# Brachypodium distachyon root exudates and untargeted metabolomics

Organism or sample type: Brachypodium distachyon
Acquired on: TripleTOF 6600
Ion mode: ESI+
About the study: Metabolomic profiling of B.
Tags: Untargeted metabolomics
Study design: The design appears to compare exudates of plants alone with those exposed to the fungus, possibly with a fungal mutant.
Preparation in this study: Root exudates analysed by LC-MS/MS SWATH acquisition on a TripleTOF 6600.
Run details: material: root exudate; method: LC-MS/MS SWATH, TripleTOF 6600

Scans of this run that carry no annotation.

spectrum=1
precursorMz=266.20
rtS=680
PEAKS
61.0105|77
79.0210|119
86.0960|1000
91.0530|92
100.0748|109
101.0702|128
101.9491|379
101.9968|108
115.0862|108
117.0213|636
118.9231|300
118.9449|79
129.0650|119
132.1005|855
133.9468|331
134.9403|414
136.9352|147
136.9536|150
138.9511|71
143.1161|618
145.0265|323
152.0549|74
165.9573|118
175.0832|97
177.0525|402
179.9614|209
180.9823|291
181.9538|100
182.9784|82
189.1214|401
195.9449|115
196.0612|466
196.9754|159
200.0690|124
249.9800|91
251.9804|92

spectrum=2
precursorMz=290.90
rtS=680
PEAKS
70.0645|99
72.0804|152
84.0804|113
86.0957|218
87.0544|138
91.0537|365
103.0531|219
114.0904|74
116.0694|257
118.9220|92
120.0800|737
121.0822|65
130.0642|146
131.0479|90
133.9465|126
136.9193|127
136.9651|159
138.9616|72
142.1209|78
144.0786|69
151.9419|112
154.0625|101
157.0634|148
166.0858|116
172.0739|247
174.9493|59
175.0849|638
176.0878|83
182.0574|316
196.0622|170
200.0689|1000
201.0708|153
218.0334|281
221.0898|201
229.1521|133
246.0727|257

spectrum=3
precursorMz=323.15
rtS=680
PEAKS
70.0649|555
72.0804|392
84.0439|119
86.0960|486
89.0701|234
102.0543|95
116.0698|1000
120.0789|198
132.1000|250
141.0638|200
152.9432|203
159.0750|321
163.9844|271
166.0487|228
166.0830|126
170.9156|119
171.1468|374
172.9111|96
179.9614|210
183.0745|252
183.1471|109
189.1203|87
196.0607|274
197.1265|108
200.1008|227
211.1414|121
213.1212|657
216.1208|135
218.0303|177
229.1525|147
234.0096|145
242.1455|124
243.1320|152
249.9788|102
251.9803|138
316.2078|119

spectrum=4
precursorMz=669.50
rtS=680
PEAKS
70.0648|70
86.0961|127
116.0699|363
120.0791|116
132.1000|80
136.0694|82
152.0547|91
166.0842|118
196.0621|1000
197.0651|71
200.0984|85
213.1211|64
218.0395|244
221.0906|81
229.1521|865
230.1519|162
234.0151|421
246.0723|86
251.9794|70
253.1149|145
260.1575|97
263.0995|113
280.1256|261
296.0437|85
331.1925|154
391.1149|127
413.0858|279
414.0869|73
415.0810|70
424.2048|190
429.0645|198
445.0341|101
447.0336|70
448.1707|63
455.2115|62
475.1782|80

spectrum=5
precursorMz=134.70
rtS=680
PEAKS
50.9720|308
55.9346|100
56.9637|61
57.9333|99
58.9875|1000
59.9860|35
61.0099|95
62.0169|81
62.9897|898
63.9953|33
64.9849|67
66.9657|27
70.9569|51
72.9373|248
73.9736|124
74.9788|387
75.9803|138
78.0127|114
81.9900|205
82.9905|519
83.9890|34
84.9580|127
85.9608|104
86.9561|76
86.9695|41
87.9629|38
90.0052|54
91.0027|48
94.0282|165
101.9974|120
102.9686|109
102.9951|72
103.9683|58
103.9949|93
104.9653|69
116.9075|55

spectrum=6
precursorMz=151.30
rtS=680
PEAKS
55.9338|171
56.9400|36
57.9342|336
59.9293|165
61.0103|75
61.9254|63
62.0182|68
62.9890|137
63.9968|33
70.9423|55
71.9279|56
72.9366|1000
74.9345|85
78.0100|42
79.0194|31
84.0426|33
87.9045|188
88.9128|33
100.9137|57
102.9285|215
103.9383|36
104.9240|32
116.9056|52
117.9141|85
118.9073|34
119.9150|42
120.9246|57
122.9177|43
124.9149|53
130.9507|71
132.9405|66
135.0293|79
135.9239|59
135.9443|50
137.9418|32
139.9400|55

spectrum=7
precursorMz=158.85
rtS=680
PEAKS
56.0479|16
56.9649|35
57.9341|73
58.0647|70
59.9293|28
61.0099|167
62.0173|48
62.9892|56
63.9975|613
64.9981|16
65.9927|17
78.0116|11
79.0210|1000
80.0234|23
80.9454|15
81.0157|29
100.0736|30
102.9144|15
105.9003|11
119.9154|61
120.9233|41
121.9132|12
135.9474|37
137.9415|10
148.9308|11

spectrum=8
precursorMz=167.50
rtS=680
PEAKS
55.9340|40
56.0484|39
57.9343|929
59.9292|416
61.0098|39
61.9264|40
62.0182|45
62.9279|75
62.9896|60
72.9362|102
72.9574|48
77.0376|225
79.0199|49
81.9895|75
90.0049|144
90.9030|140
91.0541|59
92.9007|46
103.0533|538
104.0575|44
105.9002|80
107.8957|48
119.9151|303
120.0793|1000
120.9239|433
121.0827|76
121.9102|113
122.9185|149
125.9139|42
134.9153|49
135.9464|200
137.9417|95
148.9280|59
153.8917|105
155.8889|47
163.9517|46

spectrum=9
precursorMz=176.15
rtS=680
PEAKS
55.9334|99
56.0489|141
56.9399|123
57.9338|111
58.9867|77
59.9289|34
61.0105|82
62.9897|29
63.9975|28
70.0654|72
72.9365|118
74.0591|589
79.0199|385
91.0531|66
94.8993|32
100.9126|41
101.0022|1000
101.9199|111
101.9484|32
101.9984|74
102.9251|152
117.0221|45
118.9244|58
119.9165|46
120.9238|53
121.9084|36
127.0558|49
130.0629|142
131.0643|38
132.9384|67
132.9587|32
134.9526|492
135.9478|60
158.0554|37
172.0768|38
174.0029|32

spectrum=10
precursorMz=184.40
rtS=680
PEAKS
56.0498|54
57.9340|43
61.0103|27
70.0640|44
72.9375|24
77.0387|23
79.0208|174
84.9592|115
91.0531|53
100.0731|29
100.9899|50
101.9970|60
102.9130|64
102.9688|130
102.9974|32
103.9388|40
104.9290|23
108.0286|105
117.0186|36
119.0002|165
119.0452|36
123.0426|25
128.0485|45
130.9510|204
134.9424|24
135.9462|38
136.0723|34
144.9660|31
145.9748|31
154.0622|59
174.0052|1000
175.0039|119
176.0009|25
179.0010|38
181.9525|60
182.0556|45

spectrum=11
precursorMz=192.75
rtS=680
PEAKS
55.9332|27
56.0492|122
56.9645|30
57.0570|48
61.0098|75
63.9964|15
70.0647|239
71.0712|20
72.0799|39
72.9366|80
79.0203|72
84.0799|33
86.0593|64
86.0959|31
87.0664|59
100.0747|1000
100.9136|103
101.0767|43
102.9672|14
108.0092|79
114.0892|306
118.9230|150
119.9179|74
120.9240|15
130.9503|18
132.9461|16
133.9449|18
134.0261|28
134.9764|15
146.9398|22
152.0347|148
174.0026|84
175.0056|77
176.0026|68
178.0501|14
189.9816|254

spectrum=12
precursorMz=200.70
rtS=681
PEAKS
56.0491|182
57.9339|577
59.9292|248
61.0098|149
70.0650|371
71.0686|98
72.0790|135
72.9362|289
79.0201|274
100.0743|1000
100.9886|80
101.0779|521
101.9954|78
103.0528|102
103.9230|98
105.8985|242
114.0902|141
115.0928|203
119.9149|587
120.9231|484
121.9101|201
122.9166|207
127.0522|103
128.0533|107
132.9384|99
134.9165|116
134.9491|76
135.9462|846
137.9438|372
150.9490|99
153.0371|85
154.0652|77
163.9523|313
165.9473|124
197.0634|912
198.0590|862

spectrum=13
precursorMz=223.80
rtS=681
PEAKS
58.0644|99
61.0108|26
62.0167|16
64.9257|14
70.0649|482
79.0214|35
81.0697|73
84.0797|26
86.0960|458
87.9804|27
91.0539|37
100.0742|16
100.9887|28
102.0900|123
103.0048|417
104.0051|64
105.0028|73
116.0703|1000
120.0771|30
123.1156|86
126.9585|12
127.9150|14
127.9667|28
128.9438|26
129.9519|10
130.9592|37
134.9526|16
140.9410|17
142.9388|33
142.9887|62
146.9939|256
147.9943|27
148.9922|46
174.9490|23
196.0592|22

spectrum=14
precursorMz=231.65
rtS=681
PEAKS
69.0697|14
70.0661|674
71.0680|30
86.0969|510
87.0989|29
116.0715|1000
117.0727|53
229.1510|13

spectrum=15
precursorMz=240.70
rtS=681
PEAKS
61.0110|13
70.0637|13
84.9592|160
85.9711|107
87.9688|14
100.0744|42
102.9687|29
103.0513|28
110.0586|40
114.0894|18
120.0786|76
128.9411|22
130.9583|39
133.9864|13
148.9604|789
149.9602|111
150.9581|153
151.8976|31
152.0365|21
152.8925|17
153.8894|40
157.9638|15
162.9728|50
163.9837|1000
164.9841|164
165.9815|170
166.9191|33
167.9158|33
168.9146|86
172.0717|15
174.0036|48
174.9507|45
182.0535|15
196.0603|299
200.0683|16
218.0289|238

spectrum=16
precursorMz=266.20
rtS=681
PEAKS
61.0099|81
79.0196|137
86.0959|1000
91.0532|98
100.0746|117
101.0696|129
101.9485|298
101.9958|114
104.9287|103
115.0834|131
117.0217|570
118.0212|85
118.9233|318
118.9444|73
129.0637|124
132.1000|816
133.9467|311
134.9391|386
136.9340|184
136.9530|185
138.9482|96
143.1159|532
145.0260|290
165.9564|105
175.0841|98
177.0519|416
179.9608|203
180.9798|333
182.9774|73
189.1206|422
195.9450|148
196.0609|451
196.9751|138
200.0659|117
249.9761|89
251.9785|100

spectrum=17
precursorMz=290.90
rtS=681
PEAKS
70.0647|84
72.0802|143
84.0799|99
86.0954|185
87.0544|143
91.0538|319
103.0532|187
114.0902|68
116.0696|196
118.9220|83
120.0796|726
130.0634|153
131.0471|95
133.9461|107
136.0731|60
136.9204|96
136.9649|171
138.9619|103
142.1213|80
144.0782|59
151.9418|80
154.0629|97
157.0623|135
166.0848|157
172.0743|240
175.0845|590
176.0876|83
182.0577|275
196.0608|214
200.0684|1000
201.0721|141
214.9775|68
218.0336|309
221.0892|209
229.1528|139
246.0733|233

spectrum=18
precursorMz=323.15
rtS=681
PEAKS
70.0648|589
72.0805|394
84.0439|136
86.0959|538
89.0702|150
102.0533|96
116.0695|1000
120.0792|134
132.0991|222
141.0643|229
152.9426|240
159.0726|418
163.9838|277
166.0478|164
170.9152|125
171.1467|364
172.9113|82
179.9613|230
183.0763|184
183.1462|148
187.0687|83
196.0606|312
200.1000|158
211.1411|122
213.1206|690
214.1247|96
216.1208|377
217.1186|107
218.0305|168
229.1516|158
234.0073|154
242.1456|100
243.1315|115
249.9801|127
251.9794|143
316.2073|314

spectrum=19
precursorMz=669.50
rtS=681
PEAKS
70.0646|66
86.0959|130
116.0695|361
120.0791|123
132.1000|85
136.0708|85
152.0547|79
166.0851|94
187.0698|74
196.0620|1000
197.0642|68
218.0394|231
221.0903|90
229.1512|886
230.1517|126
231.1098|63
234.0151|422
246.0726|96
251.9802|64
253.1161|80
260.1572|108
263.0989|120
280.1259|280
296.0431|83
318.1618|73
331.1917|105
391.1143|130
413.0862|264
414.0858|71
415.0820|65
424.2040|183
429.0639|180
441.3251|133
445.0333|99
447.0314|83
475.1777|65

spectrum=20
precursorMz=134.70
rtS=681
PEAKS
50.9722|395
55.9333|117
56.9640|60
57.9342|97
58.9877|1000
59.9859|47
61.0094|95
62.0164|60
62.9897|973
63.9949|47
64.9854|89
70.9571|39
72.9364|297
73.9741|119
74.9770|441
75.9800|114
78.0124|106
81.9892|275
82.9912|575
83.9884|63
84.9588|96
85.9617|126
86.9553|126
86.9743|42
88.9724|39
90.0043|46
91.0027|64
94.0280|173
100.9897|34
101.9951|111
102.9680|113
102.9975|70
103.9691|58
103.9937|92
104.9660|77
116.9083|91

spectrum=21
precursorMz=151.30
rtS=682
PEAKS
55.9339|163
57.9338|332
59.9297|247
61.0108|87
61.9267|56
62.0163|46
62.9888|142
70.9413|45
71.9272|67
72.9364|1000
74.9345|100
76.9318|27
78.0117|34
79.0195|28
84.0413|55
87.9051|164
100.9136|57
102.9282|240
103.9388|34
110.0316|32
116.9039|83
117.9148|89
118.9068|45
119.9127|41
120.9219|75
121.9112|43
122.9168|30
123.9089|30
124.9150|43
130.9499|52
132.9352|66
135.0264|90
135.9230|55
135.9437|46
137.9412|54
139.9372|28

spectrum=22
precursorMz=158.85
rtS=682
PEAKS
56.0501|14
56.9644|26
57.9337|58
58.0655|66
59.9300|25
61.0101|129
62.0184|55
62.9887|50
63.9974|583
65.9939|24
78.0129|10
79.0208|1000
80.0226|23
81.0163|30
100.0732|30
119.9169|69
120.9231|50
121.9107|12
135.9463|26
137.9435|17
146.9380|15

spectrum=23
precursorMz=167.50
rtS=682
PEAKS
56.0490|50
57.9341|922
59.9295|421
61.0104|36
61.9267|47
62.0185|39
62.9281|64
62.9888|42
72.9352|58
72.9567|38
74.0597|39
77.0379|271
79.0202|54
79.0534|55
81.9905|43
84.9585|39
90.0045|130
90.9023|187
91.0530|71
92.8998|59
103.0530|542
105.9009|87
119.9148|220
120.0793|1000
120.9239|355
121.0816|59
121.9117|109
122.9179|156
134.9533|49
135.9462|196
137.9398|97
148.9302|74
153.8912|95
155.8877|41
163.9503|70
165.9442|43

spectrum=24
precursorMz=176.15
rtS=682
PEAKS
55.0533|34
55.9336|115
56.0491|157
56.9417|146
57.9331|121
58.9873|60
59.9286|39
61.0100|69
62.0172|45
62.9891|31
63.9958|38
70.0647|77
72.9358|122
74.0596|537
79.0205|296
89.0363|31
91.0518|91
100.9139|33
101.0013|1000
101.9202|199
101.9482|40
102.0020|112
102.9269|154
117.0258|84
118.9232|38
119.9165|35
120.9237|45
121.9118|37
127.0523|41
130.0597|159
131.0633|32
132.9384|113
134.9531|553
135.9495|62
157.8889|40
158.0545|32

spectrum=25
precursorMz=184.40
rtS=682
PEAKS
56.0490|60
57.9333|37
61.0105|46
62.9891|28
63.9975|43
70.0647|46
77.0392|25
79.0207|204
84.9582|76
85.9629|32
91.0554|54
100.0730|54
100.9891|65
101.9956|48
102.9139|92
102.9692|128
103.9397|38
103.9949|29
104.9095|30
104.9276|44
108.0282|117
117.0204|39
119.0001|155
128.0485|29
130.9499|190
135.9462|33
136.0758|26
144.9657|28
145.9730|32
154.0611|47
165.9580|31
174.0048|1000
175.0055|95
176.0031|40
181.9534|73
182.0565|36

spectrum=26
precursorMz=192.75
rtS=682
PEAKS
56.0491|132
56.9637|22
57.0564|57
61.0096|52
70.0649|252
72.0805|19
72.9363|68
79.0202|90
84.0789|27
86.0590|53
86.0961|18
87.0666|58
88.0724|16
100.0748|1000
100.9127|49
100.9862|18
101.0774|29
108.0100|59
108.9945|13
114.0900|309
118.9234|128
119.9181|78
119.9987|12
120.9244|22
130.9530|21
131.9510|14
132.9452|19
133.9459|24
134.0245|22
134.9753|15
146.9396|26
152.0345|137
174.0043|73
175.0027|50
175.9994|75
189.9815|177

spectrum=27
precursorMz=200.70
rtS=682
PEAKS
56.0492|167
57.9344|398
59.9293|156
61.0095|96
70.0638|160
71.0694|74
72.0799|110
72.9365|179
79.0203|225
100.0749|824
100.9905|76
101.0779|406
102.9107|70
103.9214|87
105.9011|102
107.8959|66
114.0911|169
115.0904|101
118.9453|100
119.9148|320
120.9211|425
121.9118|180
122.9169|197
128.0559|69
132.9377|74
134.9189|99
135.9470|755
137.9431|260
148.9284|65
150.9529|78
154.0295|69
154.0618|68
163.9524|195
165.9453|135
197.0643|1000
198.0550|539

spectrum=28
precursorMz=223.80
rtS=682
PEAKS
58.0651|246
61.0102|20
62.0185|22
62.0603|18
64.9261|16
67.0523|22
70.0647|540
79.0201|28
79.0522|31
81.0696|153
84.0798|78
86.0959|452
87.9814|24
91.0538|56
95.0848|21
100.9903|26
102.0905|207
103.0048|390
103.0519|21
104.0062|54
105.0031|57
116.0698|1000
120.0788|172
123.1162|182
127.9160|18
127.9638|32
128.1065|17
128.9425|36
130.9596|27
142.9384|52
142.9900|68
146.9948|246
147.9957|33
148.9924|45
174.9484|18
196.0606|28

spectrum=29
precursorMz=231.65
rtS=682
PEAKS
69.0700|12
70.0662|723
71.0679|28
86.0967|525
87.0990|27
116.0714|1000
117.0724|52
229.1512|13

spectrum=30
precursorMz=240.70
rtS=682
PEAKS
61.0089|21
70.0646|12
84.9596|117
85.9718|108
100.0739|49
102.9691|15
103.0522|22
110.0590|41
114.0899|15
120.0770|37
124.0279|13
128.9437|15
130.9583|20
133.9873|15
148.9607|755
149.9613|94
150.9582|149
151.8945|15
152.0352|14
152.8948|21
153.8918|44
158.9599|13
159.9900|13
162.9713|43
163.9840|1000
164.9841|141
165.9809|168
166.9199|33
167.9176|27
168.9149|82
174.0052|48
174.9514|34
182.0563|17
196.0601|238
218.0324|245
220.0278|12

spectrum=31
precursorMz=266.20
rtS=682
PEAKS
61.0110|96
79.0212|212
86.0958|1000
91.0534|116
100.0745|145
101.0701|126
101.9495|457
101.9968|90
104.9291|87
115.0859|137
117.0212|703
118.0211|87
118.9232|330
118.9467|108
129.0654|122
132.1003|912
133.9471|382
134.9387|374
136.9348|134
136.9535|171
143.1164|726
145.0259|349
165.9596|137
175.0823|109
177.0529|402
179.9622|269
180.9816|492
181.9542|113
181.9833|89
189.1221|479
195.9446|153
196.0620|461
196.9771|152
200.0695|120
249.9802|118
251.9820|134

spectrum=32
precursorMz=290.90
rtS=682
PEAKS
70.0643|65
72.0806|106
83.0599|116
84.0444|130
84.0788|65
86.0962|126
87.0547|106
91.0540|264
103.0537|181
116.0697|165
118.9206|86
120.0800|1000
121.0825|94
130.0637|112
131.0485|101
133.9465|89
136.9205|89
136.9650|96
151.9425|73
154.0638|83
157.0631|107
166.0850|254
172.0742|184
175.0849|485
176.0877|70
182.0579|244
196.0610|132
200.0685|750
201.0730|107
218.0340|209
221.0901|172
229.1531|106
231.1105|121
246.0747|182
276.1316|218
277.1264|70

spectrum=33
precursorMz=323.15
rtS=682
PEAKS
70.0649|588
72.0807|385
84.0439|114
86.0959|595
102.0540|93
116.0698|1000
124.0375|90
132.0998|213
141.0639|238
152.9437|247
154.9402|95
159.0706|562
163.9845|348
166.0488|113
170.9149|154
171.1472|348
172.9110|84
176.0897|127
179.9612|260
183.0741|104
183.1474|177
187.0688|88
196.0625|333
200.1008|83
211.1415|131
213.1210|707
216.1209|643
217.1205|133
218.0314|210
229.1518|154
234.0078|163
243.1305|90
249.9791|124
251.9807|174
316.2080|520
317.2095|94

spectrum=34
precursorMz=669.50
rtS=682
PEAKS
86.0961|124
116.0699|355
120.0795|107
132.1001|77
136.0708|77
152.0549|81
166.0855|79
187.0694|79
196.0625|1000
197.0647|66
218.0395|252
221.0908|85
229.1520|876
230.1522|145
234.0159|454
246.0736|93
251.9808|69
260.1578|95
263.0998|115
276.1307|86
277.1157|71
280.1267|266
294.1418|84
296.0439|79
331.1928|64
391.1166|130
413.0868|289
414.0879|78
415.0814|70
424.2054|185
429.0658|201
441.3271|231
442.3281|66
445.0346|102
447.0322|83
475.1802|65

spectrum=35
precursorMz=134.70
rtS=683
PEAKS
50.9722|414
55.9340|120
56.9415|37
56.9640|65
57.9350|104
58.9877|987
59.9864|42
61.0096|113
62.0176|123
62.9898|1000
63.9945|56
64.9848|82
70.9563|52
72.9371|251
73.9740|122
74.9766|473
75.9796|156
78.0124|113
81.9898|287
82.9913|714
83.9901|54
84.9592|146
85.9598|108
86.9558|127
86.9739|37
87.9725|66
90.0039|59
91.0029|74
94.0282|219
101.9959|82
102.9679|117
102.9962|56
103.9699|60
103.9942|78
104.9661|87
116.9063|74

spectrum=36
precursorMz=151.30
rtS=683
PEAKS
55.9342|130
56.0496|27
57.9342|294
59.9301|129
61.0104|84
61.9266|42
62.0167|41
62.9896|130
70.9409|25
71.9288|48
72.9366|1000
74.9341|84
78.0122|29
79.0205|31
84.0424|40
87.9055|150
100.9123|49
102.9289|217
102.9685|30
103.9375|29
108.0254|25
116.9067|54
117.9184|67
118.9073|24
119.9152|43
120.9244|54
122.9200|28
123.9108|25
124.9152|42
130.9509|36
132.9371|52
135.0284|102
135.9263|53
135.9471|43
137.9406|39
139.9394|40

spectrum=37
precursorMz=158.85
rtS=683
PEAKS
56.0485|12
56.9655|48
57.9344|73
58.0648|76
59.9295|18
61.0101|154
62.0177|60
62.9898|56
63.9975|629
64.9975|12
65.9939|41
70.0640|15
78.0133|15
79.0207|1000
80.0232|21
81.0162|49
85.0642|11
100.0738|40
102.9130|12
105.9007|12
119.9177|94
120.9243|53
121.9124|14
135.9438|34
137.9416|15
146.9412|11

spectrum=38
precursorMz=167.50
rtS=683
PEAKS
56.0491|49
57.9344|979
59.9300|368
61.9263|56
62.9277|43
62.9896|53
72.9372|63
72.9565|53
74.0582|39
77.0376|234
79.0215|52
79.0519|35
81.9886|55
82.9902|37
84.9582|41
90.0034|79
90.9026|154
91.0532|49
92.9008|72
98.9594|41
103.0528|430
104.0556|48
105.9009|66
116.9079|47
119.9148|231
120.0801|1000
120.9245|387
121.0805|64
121.9109|80
122.9186|159
135.9473|183
137.9424|83
148.9295|59
153.8907|123
155.8917|45
163.9530|53

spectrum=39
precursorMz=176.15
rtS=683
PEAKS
55.0548|34
55.9335|98
56.0492|81
56.9417|103
57.9341|79
58.9871|64
59.9297|30
61.0106|47
62.9284|33
63.9967|45
70.0638|63
72.9361|165
74.0602|434
79.0200|278
89.0366|33
91.0541|58
96.0435|30
100.9121|35
101.0016|1000
101.9191|122
101.9457|27
101.9988|55
102.9285|70
117.0214|56
118.9227|43
119.9187|47
120.0803|28
120.9216|61
121.9098|34
127.0550|28
130.0642|96
132.9375|67
134.9541|412
135.9482|51
140.9391|32
172.0731|34

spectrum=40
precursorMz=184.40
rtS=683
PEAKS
56.0485|58
57.9337|52
59.9291|31
61.0096|33
63.9959|39
70.0643|44
77.0378|29
78.0116|31
79.0202|183
84.9588|79
91.0521|78
100.0741|46
100.9894|68
101.9993|71
102.9133|120
102.9689|142
102.9991|31
103.9395|96
104.9074|33
104.9273|56
108.0288|159
117.0191|44
118.9980|92
128.0496|43
130.9507|266
135.9474|34
136.0741|40
136.9437|31
144.9649|44
154.0654|47
174.0036|1000
175.0052|126
176.0037|36
179.0036|61
181.9518|70
182.0569|40
